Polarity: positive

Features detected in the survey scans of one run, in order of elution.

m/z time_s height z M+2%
643.612 975 1.7e1 - -
157.084 975 1.3e1 - -
362.928 975 1.1e1 - -
633.153 975 3.9e1 - -
265.961 975 3.9e1 - -
567.568 975 3.9e1 - -
574.543 975 3.4e1 - -
551.540 975 3.0e1 - -
508.493 975 2.9e1 - -
537.522 975 2.3e1 - -
636.153 975 1.4e1 - -
243.883 976 1.9e1 - -
705.723 976 1.7e1 - -
110.020 976 1.0e1 - -
139.988 976 4.8e1 - -
273.167 976 3.3e1 - -
545.479 976 2.3e1 - -
740.712 976 1.2e1 - -
614.563 977 4.0e1 - -
700.676 977 2.8e1 1 -
597.614 977 2.7e1 - -
675.666 977 2.5e1 - -
677.682 977 2.5e1 - -
471.331 977 2.5e1 - -
112.516 977 1.5e1 - -
610.632 977 5.1e1 - -
721.588 977 2.3e1 - -
654.613 977 2.3e1 - -
492.457 977 2.2e1 - -
657.612 977 2.0e1 - -
587.532 977 1.9e1 - -
186.985 977 1.7e1 - -
257.144 977 1.0e1 - -
688.683 978 3.8e1 - -
609.617 978 3.4e1 - -
229.142 978 3.2e1 - -
441.307 978 3.1e1 - -
140.997 978 2.5e1 - -
682.635 978 2.3e1 - -
656.616 978 2.3e1 - -
